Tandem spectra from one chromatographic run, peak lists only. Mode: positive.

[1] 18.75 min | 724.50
184.0723 999
365.1313 167
381.1113 211
437.2037 187
621.4071 157
622.3914 144
644.5004 321
645.4869 180
665.4337 224
701.3712 230
701.5659 181
702.3853 237
702.5567 313
703.5302 271
704.3368 168
705.3953 321
708.4823 505
709.4226 239
709.4769 408
711.5184 195
712.4340 168
717.4349 351
717.5610 226
718.5298 226
718.5710 155
719.3920 269
719.5811 141
720.3777 275

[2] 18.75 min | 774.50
184.0721 464
185.0759 54
227.1990 18
421.2318 52
437.2017 59
688.5142 18
737.4349 41
738.4574 35
752.5189 27
753.4437 22
754.5253 23
755.4260 17
756.5163 19
758.2157 33
758.5666 999
759.2139 27
759.5685 484
760.5792 305
761.5784 142
762.5859 37
763.4164 19
765.4401 17
766.5599 50
767.5692 21
768.5847 26
770.3870 19
770.5054 34
771.5421 26

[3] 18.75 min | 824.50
184.0705 225
227.1977 120
399.2468 409
421.2291 520
425.1573 88
437.2048 999
438.2114 280
439.2016 121
763.4612 107
804.5333 101
805.5405 87
806.5480 146
807.4553 253
807.5669 116
808.4429 102
808.5763 499
809.6041 237
810.5946 454
811.5862 97
812.5953 102
813.5231 152
814.5370 171
816.5668 155
819.4680 147
820.5237 361
820.6001 86
821.5325 164
822.5307 455

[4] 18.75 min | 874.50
227.2024 196
598.5367 66
604.4658 55
638.5801 51
650.4943 63
669.4369 52
720.3836 51
736.3510 64
780.5502 126
796.5224 70
797.5236 67
851.3069 83
851.4767 999
852.4742 416
853.4785 138
854.4873 112
855.5225 105
856.4874 82
857.5558 119
857.6046 52
858.5488 139
860.5140 59
861.5238 53
864.5184 92
866.4503 72
870.5367 53
871.4154 66
871.5268 66

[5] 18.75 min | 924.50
227.2029 108
437.2148 70
472.5762 87
546.3358 103
627.5269 91
678.3968 80
764.3858 67
812.2747 69
820.6194 78
866.2946 71
872.2589 99
901.6057 105
902.5643 74
904.3922 83
907.4891 92
908.2328 69
908.5302 78
909.2886 69
913.5931 143
914.9697 92
918.3689 74
918.4995 74
918.6005 999
919.6087 616
920.4200 70
920.5983 218
921.3456 83
922.0171 83

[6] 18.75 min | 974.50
227.1991 68
546.3309 176
674.4047 93
678.4146 84
752.3434 69
830.2433 78
900.2281 86
902.1924 75
952.3629 83
955.4815 66
958.0938 99
958.5266 88
960.1685 106
961.4756 111
962.1862 150
962.6279 999
963.6190 268
963.6609 123
964.1522 66
964.6407 106
966.3073 100
967.6309 101
968.4523 106
968.5980 157
969.4838 67
971.4553 196
971.5786 67
972.6700 89

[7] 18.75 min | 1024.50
546.3314 200
560.4745 157
695.3195 200
716.3975 152
796.5134 188
797.5303 189
798.5679 202
810.2836 162
828.2994 191
956.1408 293
1003.8208 300
1005.4708 348
1006.6700 999
1007.4214 180
1007.6524 242
1008.6425 182
1010.6700 228
1011.7021 228
1012.4074 241
1014.4170 228
1015.4247 151
1015.8513 167
1016.5558 167
1017.4553 242
1018.6043 151
1019.5375 151
1019.8081 182
1022.9339 152

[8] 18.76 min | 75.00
53.0011 170
53.0374 84
57.0574 10
58.0630 13
58.8648 27
59.0483 999
60.0454 74
60.0791 61
61.0276 92
65.0403 14
68.0473 21
69.0439 160
70.0640 40
72.0796 30
73.0639 49

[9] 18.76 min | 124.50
53.0394 79
57.0711 125
58.0657 699
59.0498 371
59.0719 171
61.0287 99
65.0397 263
70.0673 75
72.0803 144
73.0640 157
77.0375 137
79.0573 96
80.0495 156
88.0245 70
91.0538 149
93.0577 141
100.0741 75
106.0713 102
107.0702 73
108.0792 147
109.0110 148
114.0941 223
118.0624 73
118.0869 999
119.0890 72
121.0284 234
121.0881 125
122.0974 256

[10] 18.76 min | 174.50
57.0685 111
73.0640 120
77.0379 237
91.0526 147
93.0589 107
105.0315 332
105.0687 184
107.0458 140
115.0547 176
117.0614 131
121.0756 110
130.0673 146
131.0515 106
133.0610 173
135.0428 306
143.0690 163
149.0225 498
150.0287 105
152.1391 132
157.0822 167
158.1523 999
159.1214 108
161.0966 290
163.0381 128
163.0755 201
163.1254 109
170.0861 172
171.0964 121

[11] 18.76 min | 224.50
73.0630 189
79.0549 163
91.0535 301
93.0676 264
95.0847 171
121.0265 182
121.1015 187
129.0623 198
133.0994 244
140.9973 164
149.0241 887
159.0611 447
161.0944 640
165.0503 231
173.0834 206
175.1106 170
177.0541 195
177.1205 177
203.1083 184
205.1565 999
206.1575 297
207.1671 298
217.1008 298
218.1106 189
219.1724 334
220.1798 423
221.1192 218
222.1095 471

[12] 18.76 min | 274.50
57.0688 40
119.0846 14
121.0275 37
135.1182 17
149.0230 999
150.0253 95
161.0947 68
185.1232 15
199.1454 14
201.0446 33
203.1039 34
205.0856 111
221.1226 24
222.1277 17
235.1723 41
235.2107 14
249.2003 21
250.1815 18
251.1953 27
253.1810 16
256.2994 115
257.1880 14
257.3073 27
259.1584 18
262.1446 24
270.2202 17
270.2805 19
270.3172 76

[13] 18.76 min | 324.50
91.0543 49
105.0348 229
112.8970 80
131.0853 47
147.0813 248
163.0765 999
164.0797 135
165.0842 58
183.1038 45
185.1396 39
197.9274 54
199.1658 36
212.2431 42
233.1916 36
277.2141 51
279.2302 46
281.2587 39
283.2648 44
289.2317 39
301.1465 43
301.2218 36
303.2358 43
304.3034 278
309.2431 46
313.2373 86
317.1132 59
317.2120 35
318.2942 47

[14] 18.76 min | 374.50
57.0696 87
83.0862 45
85.0285 63
101.0964 116
105.0334 127
143.0097 64
149.0222 80
163.0755 999
164.0790 113
199.0738 567
200.0774 50
257.0720 140
271.1548 40
299.1642 795
300.1682 129
301.2521 50
319.2691 37
327.2384 33
329.2484 122
330.2579 40
341.2704 45
343.1558 97
347.2600 99
355.2844 40
359.2578 35
365.1389 167
365.2741 48
366.1440 45

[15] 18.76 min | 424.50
85.0278 143
199.0720 187
200.0746 115
227.1994 175
271.1545 77
299.1582 231
300.1632 196
315.1830 85
321.1372 71
341.2711 90
383.2738 75
391.2859 147
399.2486 543
400.2574 262
400.3428 999
401.2573 191
401.3435 443
402.3483 108
403.2202 190
403.3119 99
408.2862 116
409.2978 165
410.2999 204
411.2488 153
411.3217 79
413.2507 90
421.2326 777
422.2422 119

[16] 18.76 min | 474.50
59.0591 596
147.0636 334
184.0712 507
221.0799 359
227.1994 901
249.1829 313
341.0130 789
369.1242 331
385.3065 283
401.3018 410
417.2908 335
429.0809 601
429.3377 345
437.3339 319
443.3139 321
445.1179 851
445.3269 481
446.1205 371
457.2994 999
460.3021 308
461.3206 526
463.3339 323
464.3118 552
465.2580 646
465.3570 392
467.3565 286
468.2933 330
471.3295 493

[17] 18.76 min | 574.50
227.2012 153
279.2354 138
512.4185 260
517.3828 185
539.3926 179
550.3822 139
551.3719 167
553.3281 721
554.3422 242
555.3394 154
559.3440 503
559.4761 308
560.3203 240
560.4599 381
561.3190 254
561.4984 237
562.3322 285
563.3329 389
564.3344 233
564.4375 141
565.3307 266
565.4276 183
566.3498 158
567.2965 155
569.3274 999
570.3384 437
571.3389 389
572.3575 266

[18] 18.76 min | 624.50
221.0860 177
281.0514 150
355.0724 622
356.0711 210
600.4690 164
601.4698 157
603.4260 174
605.3987 171
607.3633 171
608.3669 161
609.3598 161
610.1849 942
610.4371 172
611.1835 691
612.1830 316
613.1921 208
613.3339 161
613.4301 197
614.1909 236
615.4327 469
616.1806 267
616.4438 218
617.1918 134
617.4482 236
619.4772 344
620.4350 999
621.4293 475
622.4481 170

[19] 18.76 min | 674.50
184.0735 999
341.0242 394
355.0724 194
429.0915 627
430.0900 321
546.3258 205
577.3735 282
600.4632 380
602.4663 279
616.1758 301
651.1567 205
653.3810 441
654.1440 224
655.3405 339
658.4123 283
659.4099 339
661.3187 359
661.4204 245
663.4337 484
664.4543 999
665.3743 207
665.4482 769
666.4344 447
667.3104 208
667.4711 302
668.4246 277
670.3787 275
671.3307 285

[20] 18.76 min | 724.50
184.0716 999
365.1362 136
381.1113 342
382.1233 115
421.2250 155
437.1956 263
621.3963 164
644.4917 463
645.5087 150
670.4437 109
691.4614 123
699.5151 124
701.5485 262
702.4585 112
705.5984 107
706.4208 200
708.4893 277
709.4288 183
709.4892 138
716.3823 151
716.5319 113
717.3802 227
717.5479 247
718.5583 202
720.3704 139
720.5613 101
721.3946 101
722.4543 152

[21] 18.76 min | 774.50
184.0721 488
185.0760 40
399.2528 17
421.2271 65
422.2295 18
437.2049 76
503.1073 16
737.4536 47
739.4708 24
752.5120 35
756.4810 18
758.2272 48
758.5674 999
759.2349 31
759.5751 548
760.2119 19
760.5762 303
761.2266 17
761.3638 14
761.5773 141
762.5104 19
762.5869 25
763.4202 24
766.5703 49
767.5720 28
768.5000 19
768.5922 29
772.5855 28

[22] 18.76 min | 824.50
184.0736 213
227.2021 199
399.2518 509
400.2546 97
421.2358 630
422.2355 129
437.2076 999
438.2056 204
439.2116 146
804.5336 79
806.5740 134
807.4583 326
808.4632 104
808.5830 354
809.5839 195
810.6008 317
811.3696 80
811.6029 122
811.6586 76
813.5381 144
814.4219 79
816.5603 135
817.5021 73
817.5783 107
819.4843 92
820.5297 300
821.5312 123
822.5399 197

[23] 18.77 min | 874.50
227.2019 129
472.5687 35
596.4984 64
650.5180 46
655.4702 39
676.4082 37
796.5206 80
846.4435 44
851.4781 999
852.4747 569
852.6113 41
853.4742 246
854.5046 118
856.5318 109
857.3044 35
857.5376 124
858.5546 83
859.5707 50
861.0464 35
861.4926 71
861.5502 35
862.4802 38
865.4238 59
869.4694 56
870.5433 65
871.4135 36
871.4518 36
872.5557 51

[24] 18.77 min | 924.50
227.2011 92
470.5688 106
546.3334 69
622.4317 66
678.3726 77
690.3800 78
692.3798 113
752.3354 73
766.2944 102
812.2747 67
816.2843 67
824.2665 76
828.2656 77
840.2275 77
901.5654 107
902.5655 80
903.3961 134
904.4429 115
905.4952 98
906.2437 94
906.5270 116
909.2700 103
915.4559 80
918.6038 999
919.6072 468
920.6019 108
921.5399 117
922.6693 121

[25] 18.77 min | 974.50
546.3218 311
676.3988 105
678.3919 106
690.4006 91
692.3801 152
696.3762 160
710.3323 123
712.3564 107
898.2269 139
900.2366 104
904.1909 174
910.2598 121
920.1458 203
924.1512 245
952.1765 169
958.1323 313
960.5522 196
962.6179 999
963.4774 108
963.6308 369
964.1399 180
964.6063 333
965.6333 143
966.6473 216
967.6453 243
968.6691 108
968.7458 198
969.5366 107

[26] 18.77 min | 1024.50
546.3417 262
796.5273 221
868.2928 296
928.1782 204
932.1722 310
1001.5715 177
1001.8218 283
1006.6730 999
1007.6537 357
1008.6499 177
1009.5933 497
1010.4178 320
1010.5306 215
1010.6826 196
1010.9386 320
1011.4685 269
1012.4338 215
1012.6681 287
1012.7220 284
1013.4871 213
1014.4170 249
1015.7938 178
1017.6643 232
1020.2726 178
1020.6696 270
1021.4910 270
1022.3668 143
1022.4875 162

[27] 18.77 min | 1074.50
112.8978 196
546.3278 262
796.5317 362
940.2227 195
980.1232 200
990.1494 200
994.1041 328
1004.0714 202
1050.6581 413
1052.6700 258
1053.6233 259
1054.7329 207
1055.0907 207
1060.0599 207
1060.5673 363
1060.6249 259
1062.4553 235
1062.7429 313
1063.0349 208
1065.6259 624
1066.0430 208
1068.6755 208
1069.5990 260
1070.3335 313
1071.6277 999
1071.7523 209
1072.6069 342
1072.7697 470

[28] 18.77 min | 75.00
51.0228 52
53.0034 123
53.0391 35
54.0091 27
55.0512 44
59.0490 999
60.0781 75
61.0354 174
65.0425 13
69.0434 177
70.0640 36
72.0464 27
72.0779 57

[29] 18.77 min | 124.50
56.0504 68
58.0663 911
59.0496 560
59.0721 197
60.0450 73
64.9297 60
65.0385 301
67.0512 67
69.0696 57
70.0654 90
72.0816 422
73.0642 141
77.0402 166
78.0420 79
80.0527 61
81.0693 62
86.0617 88
91.0551 135
93.0594 70
100.1127 82
108.0801 67
111.0853 63
114.0904 83
116.0734 74
118.0872 999
119.0894 103
121.0285 161
122.0918 128

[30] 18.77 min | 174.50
57.0688 166
58.0633 131
73.0637 181
77.0373 179
105.0315 334
107.0488 109
115.0554 153
119.0850 111
129.0627 102
131.0843 135
133.0693 122
134.0885 127
135.0439 341
135.0886 100
149.0217 428
153.0693 100
155.0610 121
157.0926 179
158.0948 141
158.1531 999
159.1573 129
161.1008 165
162.1163 228
163.0361 125
163.0757 203
169.0910 164
170.1013 170
171.0976 106

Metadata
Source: Homo sapiens
Mass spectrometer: TripleTOF 5600+
Run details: method: SWATH positive mode; clinical group: NASH without carcinoma; material: serum
Dataset: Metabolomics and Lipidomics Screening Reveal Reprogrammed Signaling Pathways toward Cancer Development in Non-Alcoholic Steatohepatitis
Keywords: NASH, HCC, Cancer, Metabolomics
MassIVE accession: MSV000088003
